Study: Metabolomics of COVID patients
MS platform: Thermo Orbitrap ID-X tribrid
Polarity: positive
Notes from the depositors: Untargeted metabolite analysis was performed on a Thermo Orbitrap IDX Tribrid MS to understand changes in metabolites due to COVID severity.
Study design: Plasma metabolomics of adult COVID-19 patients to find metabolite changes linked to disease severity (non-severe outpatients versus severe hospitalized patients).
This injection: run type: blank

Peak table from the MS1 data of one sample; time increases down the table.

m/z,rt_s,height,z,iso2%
365.214,607,2.6e5,-,-
231.141,608,8.1e5,-,-
238.178,608,4.5e5,-,-
161.133,608,3.3e5,-,-
355.210,608,2.4e5,-,-
216.196,608,2.9e6,1,-
198.185,608,2.7e5,-,-
227.128,608,2.3e5,-,-
107.086,609,1.0e6,-,-
271.134,609,3.2e5,-,-
297.188,609,2.4e5,-,-
135.081,609,3.2e6,-,-
227.164,609,1.8e6,-,-
318.300,609,8.5e5,-,-
430.252,609,3.8e5,-,-
186.157,609,3.5e5,-,-
444.268,609,3.3e5,-,-
329.215,609,2.3e5,-,-
101.009,609,3.1e6,-,-
213.131,609,1.2e6,-,-
272.259,609,1.2e6,-,-
283.190,609,8.8e5,-,-
244.264,609,7.1e5,-,-
265.141,609,4.7e5,-,-
256.264,609,3.9e5,-,-
253.123,609,2.7e5,-,-
387.256,609,2.6e5,-,-
299.147,609,2.3e5,-,-
209.154,610,1.4e6,1,15
155.143,610,1.0e6,-,-
243.141,610,4.1e5,-,-
257.106,610,2.8e5,-,-
69.070,610,2.6e5,-,-
151.075,610,2.6e5,-,-
290.269,610,1.3e6,1,-
257.157,610,9.9e5,-,-
245.175,610,8.6e5,-,-
239.125,610,6.6e5,-,-
259.283,610,3.9e5,-,-
171.102,610,3.8e5,-,-
186.222,610,3.6e5,-,-
241.144,610,3.3e5,-,-
288.290,610,3.2e5,-,-
136.084,610,2.9e5,-,-
229.144,610,2.6e5,-,-
163.039,611,1.2e6,-,-
214.253,611,1.1e6,-,-
228.269,611,9.2e5,-,-
85.065,611,4.6e5,-,-
141.128,611,4.4e5,-,-
291.196,611,3.4e5,-,-
199.115,611,2.5e5,-,-
187.115,611,1.6e6,-,-
232.191,611,1.1e6,-,-
201.131,611,1.1e6,-,-
223.097,611,1.1e6,-,-
209.154,611,1.1e6,-,-
223.169,611,1.0e6,-,-
437.233,611,4.5e5,-,-
165.127,611,6.9e5,-,-
200.237,611,4.9e5,-,-
313.199,611,3.9e5,-,-
237.149,611,3.4e5,-,-
383.167,611,2.9e5,-,-
337.283,612,5.7e5,-,-
301.285,612,5.2e5,-,-
315.301,612,4.5e5,-,-
288.254,612,4.4e5,-,-
181.050,612,3.6e5,-,-
134.035,612,3.3e5,-,-
341.194,612,3.1e5,-,-
371.241,612,3.0e5,-,-
381.188,612,2.6e5,-,-
87.081,612,2.4e5,-,-
215.164,612,1.8e6,1,-
314.233,612,8.8e5,-,-
242.107,612,7.1e5,-,-
272.186,612,6.7e5,-,-
227.108,612,3.4e5,-,-
235.170,612,3.2e5,-,-
285.101,612,2.5e5,-,-
379.209,612,2.2e5,-,-
304.300,613,2.0e6,1,-
213.146,613,1.8e6,-,-
277.216,613,7.6e5,-,-
265.180,613,5.8e5,-,-
102.092,613,4.3e5,-,-
191.164,613,3.7e5,-,-
310.209,613,3.4e5,-,-
311.258,613,3.1e5,-,-
350.202,613,2.7e5,-,-
211.131,613,7.5e5,-,-
383.204,613,4.2e5,-,-
161.096,613,3.5e5,-,-
242.183,613,3.0e5,-,-
335.183,613,2.6e5,-,-
183.138,613,2.1e6,1,-
360.329,613,1.4e6,-,-
447.293,613,7.5e5,-,-
315.199,613,5.5e5,-,-
295.152,613,4.2e5,-,-
310.199,613,3.6e5,-,-
328.248,613,3.2e5,-,-
217.126,613,2.9e5,-,-
219.174,613,2.3e5,-,-
245.157,614,1.5e6,-,-
367.209,614,1.0e6,-,-
258.206,614,9.1e5,-,-
247.131,614,7.1e5,-,-
133.101,614,4.1e5,-,-
195.102,614,3.2e5,-,-
95.049,614,3.1e5,-,-
441.228,614,3.0e5,-,-
186.139,614,3.0e5,-,-
200.155,614,2.5e5,-,-
256.191,614,1.2e6,-,-
285.149,614,5.5e5,-,-
411.217,614,5.0e5,-,-
455.225,614,3.6e5,-,-
229.180,615,1.6e6,-,-
172.170,615,1.4e6,-,-
295.188,615,9.8e5,-,-
387.274,615,9.4e5,-,-
330.121,615,7.6e5,-,-
151.112,615,6.4e5,-,-
129.091,615,4.1e5,-,-
101.060,615,3.6e5,-,-
237.110,615,3.6e5,-,-
225.061,615,2.4e5,-,-
223.064,615,2.8e6,-,-
427.267,615,2.4e6,-,-
312.148,615,1.6e6,-,-
225.149,615,9.4e5,-,-
455.384,615,5.5e5,-,-
309.168,615,5.2e5,-,-
224.063,615,4.4e5,-,-
443.243,615,3.4e5,-,-
229.193,615,3.3e5,-,-
308.191,615,2.9e5,-,-
369.207,615,2.8e5,-,-
175.148,615,1.9e6,1,-
153.127,615,1.8e6,-,-
367.229,615,1.6e6,-,-
301.075,615,1.0e6,-,-
296.171,615,8.8e5,-,-
102.009,615,5.2e5,-,-
298.347,615,4.6e5,-,-
263.056,616,1.8e6,-,-
338.167,616,9.5e5,-,-
323.183,616,9.0e5,-,-
275.201,616,6.7e5,-,-
211.133,616,6.6e5,-,-
267.139,616,5.6e5,-,-
265.095,616,4.8e5,-,-
349.219,616,4.3e5,-,-
339.178,616,3.8e5,-,-
346.259,616,3.7e5,-,-
113.096,616,3.7e5,-,-
185.136,616,3.0e6,-,-
227.146,616,2.0e6,-,-
355.229,616,1.2e6,-,-
352.217,616,7.3e5,-,-
311.165,616,6.6e5,-,-
318.300,616,6.5e5,-,-
381.207,616,4.7e5,-,-
428.270,616,4.7e5,-,-
329.214,616,4.3e5,-,-
472.299,616,4.3e5,-,-
278.220,616,4.1e5,-,-
105.070,616,3.5e5,-,-
163.112,616,3.2e5,-,-
413.233,616,3.0e5,-,-
195.138,617,2.3e6,-,-
258.279,617,2.2e6,1,-
235.130,617,1.4e6,-,-
223.131,617,1.3e6,-,-
281.154,617,6.7e5,-,-
356.244,617,6.4e5,-,-
201.149,617,5.9e5,-,-
311.184,617,4.9e5,-,-
269.175,617,4.5e5,-,-
201.131,617,2.0e6,-,-
123.081,617,1.7e6,-,-
262.178,617,9.3e5,-,-
225.128,617,6.7e5,-,-
191.107,617,6.5e5,-,-
363.214,617,6.5e5,-,-
365.212,617,3.8e5,-,-
321.167,617,3.6e5,-,-
240.196,617,3.5e6,-,-
239.164,617,1.8e6,-,-
329.005,617,1.3e6,-,-
171.138,617,1.3e6,-,-
169.159,617,1.3e6,-,-
217.125,617,5.4e5,-,-
370.295,617,4.2e5,-,-
407.222,618,2.6e6,1,-
327.008,618,1.8e6,-,-
277.216,618,1.6e6,-,-
271.173,618,1.1e6,-,-
